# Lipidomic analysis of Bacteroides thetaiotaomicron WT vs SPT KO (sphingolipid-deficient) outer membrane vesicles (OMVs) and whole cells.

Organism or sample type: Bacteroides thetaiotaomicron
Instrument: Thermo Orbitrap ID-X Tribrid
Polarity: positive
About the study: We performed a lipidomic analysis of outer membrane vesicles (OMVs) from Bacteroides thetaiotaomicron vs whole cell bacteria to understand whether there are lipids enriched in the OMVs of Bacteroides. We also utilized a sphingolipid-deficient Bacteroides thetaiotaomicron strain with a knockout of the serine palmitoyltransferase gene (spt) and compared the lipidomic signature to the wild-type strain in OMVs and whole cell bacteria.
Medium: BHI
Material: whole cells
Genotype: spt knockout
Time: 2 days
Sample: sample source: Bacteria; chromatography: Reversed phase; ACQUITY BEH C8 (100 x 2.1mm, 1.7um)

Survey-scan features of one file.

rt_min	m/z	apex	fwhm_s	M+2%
8.12	386.864	1.3e5	10	-
8.12	270.921	1.3e5	10	-
8.12	288.922	8.4e4	9	-
8.12	469.329	7.2e4	9	-
8.12	474.884	7.2e4	8	-
8.12	619.491	6.9e4	6	-
8.12	420.912	6.8e4	9	-
8.12	234.950	6.3e4	10	-
8.12	504.838	5.6e4	8	-
8.12	530.837	5.5e4	9	-
8.12	484.856	5.2e4	5	-
8.12	374.880	5.1e4	9	-
8.12	248.966	4.5e4	7	-
8.12	334.865	4.3e4	5	-
8.13	414.895	1.1e5	10	-
8.13	454.851	9.1e4	9	-
8.13	442.868	8.4e4	9	-
8.13	428.852	7.0e4	9	-
8.13	378.924	6.2e4	10	-
8.13	440.894	4.8e4	11	-
8.13	360.865	4.6e4	8	-
8.13	536.854	4.4e4	9	-
8.13	462.850	4.2e4	9	-
8.14	452.870	1.6e5	9	-
8.14	859.606	1.2e5	9	-
8.14	460.868	4.5e4	9	-
8.14	470.840	4.5e4	9	-
8.14	316.953	4.3e4	7	-
8.14	443.280	1.1e5	8	-
8.14	735.502	5.1e4	4	-
8.14	488.900	4.9e4	8	-
8.14	510.855	4.3e4	8	-
8.15	776.233	1.4e5	3	48
8.15	593.475	4.9e4	6	-
8.15	730.547	4.2e4	5	-
8.16	450.873	8.9e4	9	-
8.16	906.400	6.7e4	9	-
8.16	664.524	7.0e4	2	-
8.16	456.864	6.5e4	9	-
8.17	952.344	4.7e4	4	-
8.18	852.560	5.7e4	3	-
8.18	454.867	1.3e5	10	-
8.18	681.578	1.1e5	3	-
8.18	698.473	4.9e4	4	-
8.19	547.433	2.4e5	4	-
8.19	876.560	6.2e4	3	-
8.20	592.425	8.9e4	4	-
8.20	942.372	6.0e4	8	-
8.20	916.373	5.9e4	3	-
8.20	874.385	1.2e5	9	-
8.20	787.416	1.1e5	8	-
8.20	936.355	6.8e4	9	-
8.20	1082.675	6.2e4	4	-
8.20	984.359	4.6e4	4	-
8.20	304.285	4.5e4	90	-
8.21	838.413	2.2e5	8	-
8.21	846.412	1.8e5	7	-
8.21	647.497	1.7e5	2	-
8.21	739.441	1.5e5	2	-
8.21	776.443	1.3e5	8	-
8.21	852.429	1.2e5	7	-
8.21	914.399	9.0e4	7	-
8.21	1369.435	7.4e4	2	-
8.21	950.370	7.4e4	4	-
8.21	1339.976	5.6e4	4	-
8.21	1388.910	5.6e4	2	-
8.21	877.564	4.2e4	2	-
8.22	705.447	2.5e5	3	-
8.22	1015.207	2.1e5	2	-
8.22	1393.921	1.7e5	3	57
8.22	806.397	1.5e5	6	-
8.22	765.434	1.1e5	5	-
8.22	756.986	1.0e5	3	-
8.22	1217.963	9.3e4	2	-
8.22	900.384	9.1e4	9	-
8.22	736.433	8.6e4	2	-
8.22	1425.410	8.3e4	3	-
8.22	1045.171	7.5e4	2	-
8.22	738.415	6.6e4	5	-
8.22	1390.915	6.3e4	3	-
8.22	702.940	6.2e4	4	-
8.22	777.433	6.2e4	3	-
8.22	542.478	5.6e4	7	-
8.22	760.397	5.5e4	5	-
8.22	791.922	5.4e4	2	-
8.22	822.404	4.7e4	3	-
8.22	1051.189	4.5e4	2	-
8.22	1366.423	4.3e4	2	-
8.22	723.433	2.3e5	3	-
8.22	1371.941	2.3e5	2	47
8.22	1026.198	1.7e5	2	-
8.22	722.545	1.3e5	3	-
8.22	1037.189	1.2e5	2	-
8.22	1365.922	1.2e5	3	-
8.22	1358.442	1.1e5	2	-
8.22	1040.691	1.1e5	3	-
8.22	796.953	9.6e4	1	-
8.22	1386.932	9.4e4	2	-
8.22	1380.425	9.1e4	2	-
8.22	754.418	7.8e4	2	-
